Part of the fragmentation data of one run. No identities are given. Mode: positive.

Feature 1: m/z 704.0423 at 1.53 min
m/z 602.0337:13 / 643.9158:8 / 644.0091:100 / 645.0109:17 / 701.9577:5

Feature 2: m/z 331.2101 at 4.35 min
m/z 260.9254:2 / 329.1932:11 / 331.2089:100

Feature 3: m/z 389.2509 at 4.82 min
m/z 292.9009:4 / 369.3623:5 / 387.2350:37 / 389.2512:100

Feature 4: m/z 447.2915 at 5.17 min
m/z 428.8519:5 / 445.2773:59 / 447.2929:100

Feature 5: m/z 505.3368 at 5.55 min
m/z 444.8233:5 / 503.3183:100 / 505.3360:85

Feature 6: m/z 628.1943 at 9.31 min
m/z 73.0475:9 / 91.0574:6 / 149.0453:8 / 167.0547:5 / 207.0339:5 / 223.0634:53 / 224.0648:11 / 225.0437:24 / 266.9987:14 / 281.0519:16 / 283.0463:5 / 285.0092:30 / 286.0117:10 / 287.0080:5 / 299.0627:43 / 300.0612:12 / 341.0147:9 / 355.0692:100 / 356.0703:30 / 357.0685:21 / 359.0282:22 / 360.0372:6 / 361.0275:5 / 371.1005:25 / 372.1031:6 / 373.0856:5 / 429.0891:9 / 445.1190:5

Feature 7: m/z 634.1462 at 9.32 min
m/z 90.9775:8 / 158.9648:11 / 223.0629:25 / 224.0644:17 / 225.0612:8 / 226.9483:10 / 301.0564:11 / 302.0574:8 / 355.0667:13 / 356.0677:11 / 357.0721:23 / 358.0696:16 / 360.0430:8 / 374.0941:10 / 375.0959:9 / 634.1526:100

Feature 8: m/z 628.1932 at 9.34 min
m/z 149.0435:13 / 167.0563:7 / 207.0329:9 / 223.0632:57 / 224.0619:15 / 225.0446:20 / 267.0005:10 / 281.0526:21 / 282.0551:5 / 285.0097:32 / 286.0112:9 / 287.0102:7 / 297.0823:8 / 299.0613:38 / 300.0631:17 / 301.0620:8 / 341.0175:9 / 355.0698:100 / 356.0705:38 / 357.0686:17 / 358.0684:7 / 359.0295:29 / 360.0307:10 / 361.0327:6 / 371.1017:21 / 372.1023:7 / 373.1055:5 / 429.0875:8

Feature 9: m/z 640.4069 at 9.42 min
m/z 87.0453:26 / 158.9639:6 / 203.1309:5 / 283.2625:6 / 311.2958:5 / 617.4097:9 / 617.9038:11 / 640.4121:100

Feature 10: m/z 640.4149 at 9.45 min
m/z 81.0307:6 / 87.0441:11 / 200.1160:6 / 617.4016:7 / 640.4100:100

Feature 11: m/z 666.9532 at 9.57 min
m/z 87.0447:100 / 646.4284:47

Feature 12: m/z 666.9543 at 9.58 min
m/z 87.0440:100 / 184.8919:23 / 646.9370:27 / 664.4440:22

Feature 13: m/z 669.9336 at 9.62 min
m/z 87.0457:22 / 646.4296:13 / 669.9326:100

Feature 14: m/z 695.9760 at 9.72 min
m/z 87.0449:100 / 203.1277:20 / 675.9523:21

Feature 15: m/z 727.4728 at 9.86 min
m/z 87.0445:19 / 200.1194:4 / 203.1315:5 / 704.4687:6 / 724.8254:6 / 725.4922:6 / 725.8132:5 / 727.4734:100

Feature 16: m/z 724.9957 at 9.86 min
m/z 87.0447:100 / 203.1290:64 / 261.1683:52 / 484.7263:29 / 704.9697:40

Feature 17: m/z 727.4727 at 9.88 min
m/z 87.0442:13 / 203.1275:7 / 417.2524:3 / 533.3223:3 / 724.8157:3 / 725.1556:4 / 727.4734:100

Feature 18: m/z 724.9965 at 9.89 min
m/z 87.0444:100 / 203.1268:32 / 261.1698:25

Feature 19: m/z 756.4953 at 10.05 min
m/z 87.0449:22 / 200.1205:3 / 203.1258:6 / 229.1411:3 / 319.2110:3 / 644.6693:3 / 733.9915:5 / 756.4938:100

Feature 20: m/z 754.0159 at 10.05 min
m/z 87.0443:100 / 200.1228:29 / 203.1287:72 / 287.1826:23 / 733.5018:26

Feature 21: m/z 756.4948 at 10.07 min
m/z 87.0442:15 / 203.1266:5 / 229.1433:3 / 475.2948:3 / 733.4906:3 / 733.9864:3 / 756.4943:100

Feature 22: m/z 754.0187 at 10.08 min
m/z 87.0442:100 / 203.1264:20 / 261.1689:22

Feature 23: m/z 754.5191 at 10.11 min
m/z 87.0452:100 / 117.0924:31 / 203.1340:32 / 733.4932:30

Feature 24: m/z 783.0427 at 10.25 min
m/z 87.0455:100 / 203.1282:29 / 357.0746:16 / 417.2513:37 / 762.5087:15 / 763.0033:22 / 779.5166:21 / 781.1862:49

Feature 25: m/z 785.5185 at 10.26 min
m/z 81.0311:3 / 87.0445:19 / 145.0841:4 / 200.1227:3 / 203.1258:8 / 204.1318:3 / 261.1684:3 / 319.2148:3 / 417.2473:3 / 515.3132:3 / 591.3752:3 / 782.1938:9 / 783.1985:8 / 783.5388:4 / 785.5162:100

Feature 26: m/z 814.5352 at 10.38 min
m/z 87.0454:16 / 157.1211:2 / 200.1224:4 / 203.1312:6 / 261.1707:3 / 812.0533:3 / 814.5377:100

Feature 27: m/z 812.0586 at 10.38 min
m/z 87.0444:100 / 200.1209:31 / 203.1263:45 / 417.2448:24 / 791.5355:21 / 792.5453:22

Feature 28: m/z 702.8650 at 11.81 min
m/z 90.9772:5 / 158.9640:32 / 162.9959:5 / 226.9508:100 / 227.9557:8 / 228.9605:5 / 294.9377:8 / 362.9284:10 / 669.4366:4 / 699.4558:6

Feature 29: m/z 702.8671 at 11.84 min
m/z 90.9775:7 / 158.9642:37 / 162.9971:6 / 226.9515:100 / 227.9545:5 / 294.9388:9 / 362.9244:9 / 430.9114:12 / 699.4498:7

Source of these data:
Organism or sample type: Mus musculus
Instrument: maXis
Preparation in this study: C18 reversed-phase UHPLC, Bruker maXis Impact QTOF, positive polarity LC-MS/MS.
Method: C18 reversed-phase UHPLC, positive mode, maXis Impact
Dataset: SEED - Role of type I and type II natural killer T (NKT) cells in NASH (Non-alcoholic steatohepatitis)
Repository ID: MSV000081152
